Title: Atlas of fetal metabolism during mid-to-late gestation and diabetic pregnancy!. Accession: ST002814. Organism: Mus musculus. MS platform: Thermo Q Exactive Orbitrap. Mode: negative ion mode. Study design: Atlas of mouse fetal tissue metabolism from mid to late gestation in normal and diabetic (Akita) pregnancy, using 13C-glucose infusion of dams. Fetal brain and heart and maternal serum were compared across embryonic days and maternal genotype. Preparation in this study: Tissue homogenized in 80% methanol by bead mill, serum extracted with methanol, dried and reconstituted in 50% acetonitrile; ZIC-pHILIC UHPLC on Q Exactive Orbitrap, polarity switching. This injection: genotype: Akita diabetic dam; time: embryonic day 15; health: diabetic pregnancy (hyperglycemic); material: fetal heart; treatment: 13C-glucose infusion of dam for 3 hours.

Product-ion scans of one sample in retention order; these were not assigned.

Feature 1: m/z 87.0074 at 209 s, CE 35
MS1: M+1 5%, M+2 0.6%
(87.0074, 100)
(59.0125, 11)
(59.9840, 4)
(61.0470, 3)

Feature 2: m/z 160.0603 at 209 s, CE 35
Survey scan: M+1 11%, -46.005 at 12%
(160.0603, 100)
(88.0391, 77)
(116.0703, 37)
(72.0437, 10)
(98.0597, 7)
(60.9917, 6)
(66.0122, 4)
(137.8168, 4)

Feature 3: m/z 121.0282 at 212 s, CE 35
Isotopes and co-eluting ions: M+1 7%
(121.0282, 100)
(93.0331, 6)
(55.9931, 1)

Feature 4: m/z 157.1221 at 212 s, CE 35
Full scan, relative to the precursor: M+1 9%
(157.1223, 100)
(90.9700, 19)
(113.0594, 9)
(59.0830, 2)
(86.0074, 2)
(120.8583, 2)
(50.9943, 2)
(50.0077, 2)

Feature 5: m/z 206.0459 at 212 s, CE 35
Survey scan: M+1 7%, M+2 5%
(166.0533, 100)
(79.9557, 6)

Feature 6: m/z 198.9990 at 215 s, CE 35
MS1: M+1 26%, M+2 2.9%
(128.9956, 100)
(68.9944, 29)
(58.9925, 23)
(146.9863, 14)

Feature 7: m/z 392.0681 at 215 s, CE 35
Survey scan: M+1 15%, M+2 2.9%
(88.0391, 100)
(218.1027, 54)
(146.0810, 39)
(166.0532, 9)
(71.0125, 4)

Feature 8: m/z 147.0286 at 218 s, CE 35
(147.0278, 100)
(59.0125, 71)
(87.0073, 65)
(85.0282, 44)
(95.0587, 29)

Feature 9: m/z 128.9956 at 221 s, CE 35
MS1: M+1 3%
(128.9956, 100)
(58.9925, 89)
(68.9944, 74)
(85.0281, 19)
(85.0646, 4)

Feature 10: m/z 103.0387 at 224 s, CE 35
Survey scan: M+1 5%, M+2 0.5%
(103.0387, 100)
(59.0125, 86)
(57.0333, 45)

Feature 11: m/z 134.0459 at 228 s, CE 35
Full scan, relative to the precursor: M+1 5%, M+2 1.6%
(134.0459, 100)
(107.0349, 8)
(80.9637, 3)
(92.0240, 1)

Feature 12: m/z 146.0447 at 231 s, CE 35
(102.0546, 100)
(98.0232, 89)
(116.0339, 66)
(146.0443, 52)
(142.8582, 41)
(64.9003, 26)

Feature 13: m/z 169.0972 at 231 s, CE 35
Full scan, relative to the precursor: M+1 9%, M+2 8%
(169.0970, 100)
(125.0956, 9)
(71.0123, 8)
(81.9516, 6)

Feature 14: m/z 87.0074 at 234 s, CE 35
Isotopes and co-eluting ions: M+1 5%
(59.0125, 100)
(72.9916, 65)
(73.0100, 57)
(71.0124, 44)
(63.9795, 35)
(76.0681, 35)

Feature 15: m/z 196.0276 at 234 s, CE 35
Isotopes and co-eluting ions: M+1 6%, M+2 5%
(196.0275, 100)
(124.0061, 38)
(152.0012, 28)
(106.9795, 9)
(79.9557, 5)
(80.9638, 4)
(88.0388, 2)

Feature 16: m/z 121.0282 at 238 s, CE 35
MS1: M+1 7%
(121.0282, 100)
(93.0332, 6)
(104.0385, 1)

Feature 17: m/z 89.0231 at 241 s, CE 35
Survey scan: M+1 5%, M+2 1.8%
(74.9894, 100)
(59.0123, 14)
(75.9608, 13)
(66.8807, 10)

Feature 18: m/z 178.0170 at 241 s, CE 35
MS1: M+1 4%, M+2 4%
(178.0168, 100)
(80.9638, 25)
(70.0285, 12)
(106.9795, 12)
(150.0219, 12)
(79.9559, 10)
(121.9905, 2)
(114.0547, 2)
(133.9905, 2)
(94.9796, 1)
(68.0126, 1)

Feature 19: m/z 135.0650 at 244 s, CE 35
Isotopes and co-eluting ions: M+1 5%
(87.0438, 100)
(85.0282, 16)
(135.0648, 12)
(69.0333, 9)
(71.0125, 7)
(55.0176, 7)
(90.9700, 4)

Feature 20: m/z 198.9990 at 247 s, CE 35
(128.9956, 100)
(68.9944, 27)
(58.9925, 19)
(146.9863, 14)

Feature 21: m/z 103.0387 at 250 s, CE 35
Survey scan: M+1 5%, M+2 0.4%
(59.0125, 100)
(103.0387, 28)
(73.0281, 8)

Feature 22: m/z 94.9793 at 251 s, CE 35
(76.9686, 100)
(94.9792, 71)

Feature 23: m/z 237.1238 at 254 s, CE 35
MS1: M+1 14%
(237.1241, 100)
(166.0532, 45)
(193.1336, 15)
(79.9560, 2)
(150.1277, 2)

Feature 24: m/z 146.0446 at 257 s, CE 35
(146.0443, 100)
(102.0549, 85)
(74.0232, 27)
(58.0283, 17)
(84.0440, 13)
(116.0327, 10)
(134.1122, 10)
(83.9184, 10)
(122.1287, 9)
(116.0676, 8)

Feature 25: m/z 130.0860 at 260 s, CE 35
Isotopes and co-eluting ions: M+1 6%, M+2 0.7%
(130.0860, 100)
(88.0391, 4)
(58.0285, 1)

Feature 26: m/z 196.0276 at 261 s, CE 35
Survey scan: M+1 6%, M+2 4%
(196.0275, 100)
(124.0061, 35)
(152.0012, 25)
(106.9794, 8)
(79.9558, 6)
(80.9636, 3)
(88.0391, 2)

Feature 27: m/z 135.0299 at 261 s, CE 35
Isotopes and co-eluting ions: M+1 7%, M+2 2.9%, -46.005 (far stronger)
(135.0299, 100)
(87.0438, 47)
(92.0241, 46)
(85.0281, 8)
(69.0333, 4)
(71.0124, 4)
(55.0176, 2)

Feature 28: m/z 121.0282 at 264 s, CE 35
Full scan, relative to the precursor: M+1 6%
(121.0283, 100)
(93.0332, 8)
(94.9914, 2)
(79.9558, 2)
(111.9834, 2)
(85.0012, 2)
(57.9247, 2)

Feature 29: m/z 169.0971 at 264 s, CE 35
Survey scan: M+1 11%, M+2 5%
(169.0971, 100)
(71.0125, 8)
(125.0960, 6)
(125.0340, 3)
(81.9518, 3)
(123.0057, 3)
(112.0080, 2)

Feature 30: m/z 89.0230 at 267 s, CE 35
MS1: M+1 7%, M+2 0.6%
(59.0125, 100)
(74.9894, 51)
(73.0193, 33)
(72.9918, 23)
(89.0229, 16)
(58.0046, 12)
(71.0124, 9)
(72.9595, 6)
(52.0527, 5)

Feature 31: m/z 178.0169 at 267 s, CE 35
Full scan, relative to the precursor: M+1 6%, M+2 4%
(178.0168, 100)
(80.9638, 26)
(106.9794, 15)
(150.0219, 13)
(70.0285, 12)
(79.9559, 11)
(121.9904, 3)
(134.0350, 2)
(133.9903, 2)
(94.9795, 2)
(114.0546, 1)
(68.0127, 1)

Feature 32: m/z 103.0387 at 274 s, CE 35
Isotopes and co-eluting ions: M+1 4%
(73.0281, 100)
(59.0125, 48)
(59.0238, 31)
(103.0387, 29)
(57.0333, 5)

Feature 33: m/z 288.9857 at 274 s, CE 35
(270.9753, 100)
(192.9974, 44)
(89.0230, 42)
(115.0196, 36)
(154.9465, 27)
(172.9578, 19)
(60.9917, 11)
(252.9652, 9)
(211.0087, 6)
(264.7787, 5)
(116.0695, 4)
(217.8625, 4)
(163.1224, 4)

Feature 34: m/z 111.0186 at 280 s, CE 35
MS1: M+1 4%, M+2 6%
(111.0187, 100)
(58.0326, 4)
(54.0436, 4)

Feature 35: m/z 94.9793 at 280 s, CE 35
(76.9686, 100)
(94.9792, 73)

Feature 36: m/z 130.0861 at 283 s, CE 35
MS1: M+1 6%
(130.0860, 100)
(84.0804, 1)

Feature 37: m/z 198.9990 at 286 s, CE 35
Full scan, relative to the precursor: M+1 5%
(128.9955, 100)
(68.9944, 26)
(58.9925, 17)
(146.9861, 15)

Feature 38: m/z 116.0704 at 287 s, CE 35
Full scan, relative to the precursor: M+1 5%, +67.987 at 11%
(74.0234, 100)
(59.9840, 77)
(116.0704, 39)
(86.0234, 13)
(72.0443, 9)
(98.0235, 6)
(84.0802, 5)
(77.0657, 4)

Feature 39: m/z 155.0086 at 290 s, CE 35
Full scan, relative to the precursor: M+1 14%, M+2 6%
(111.0187, 100)

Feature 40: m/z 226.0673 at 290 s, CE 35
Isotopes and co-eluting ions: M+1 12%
(61.9870, 100)
(183.1015, 30)
(139.1118, 23)
(68.8995, 21)
(116.0628, 20)
(54.8989, 16)

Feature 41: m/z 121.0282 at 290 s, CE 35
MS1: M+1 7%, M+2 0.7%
(121.0282, 100)
(93.0333, 9)
(94.9915, 3)
(79.9554, 2)

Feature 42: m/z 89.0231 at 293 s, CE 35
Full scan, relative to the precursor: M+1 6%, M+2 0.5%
(89.0230, 100)
(71.0123, 2)
(87.0074, 2)
(66.9407, 1)

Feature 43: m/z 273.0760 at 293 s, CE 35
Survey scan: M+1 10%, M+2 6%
(61.9870, 100)

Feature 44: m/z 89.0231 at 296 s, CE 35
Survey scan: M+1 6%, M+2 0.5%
(74.9894, 100)
(59.0125, 40)
(72.9915, 21)
(75.9611, 16)
(73.0191, 15)
(71.0535, 10)
(50.9741, 9)

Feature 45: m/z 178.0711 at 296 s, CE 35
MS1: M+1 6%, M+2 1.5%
(60.9918, 100)
(116.0705, 7)

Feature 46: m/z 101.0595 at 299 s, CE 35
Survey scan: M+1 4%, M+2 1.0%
(59.0125, 100)
(73.0282, 90)
(59.0238, 86)
(57.0333, 39)

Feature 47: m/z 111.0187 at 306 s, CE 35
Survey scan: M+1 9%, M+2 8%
(111.0188, 100)
(67.0290, 7)
(83.0128, 6)
(86.9460, 5)

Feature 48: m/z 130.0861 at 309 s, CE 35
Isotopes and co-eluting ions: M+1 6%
(130.0860, 100)
(86.0596, 1)
(112.0394, 1)
(68.9944, 1)

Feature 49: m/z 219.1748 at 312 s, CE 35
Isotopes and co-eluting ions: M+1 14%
(219.1749, 100)
(219.0936, 1)
(219.1405, 1)
(219.2682, 1)
(219.2201, 1)

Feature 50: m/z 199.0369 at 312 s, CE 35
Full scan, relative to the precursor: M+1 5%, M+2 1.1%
(199.0368, 100)
(62.9628, 94)
(80.9733, 28)
(128.9956, 18)
(68.9944, 5)

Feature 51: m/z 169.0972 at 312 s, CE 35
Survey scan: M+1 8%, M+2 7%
(169.0972, 100)
(71.0126, 8)
(125.0957, 4)
(162.1882, 3)
(82.9467, 3)
(149.0097, 3)
(50.9418, 3)
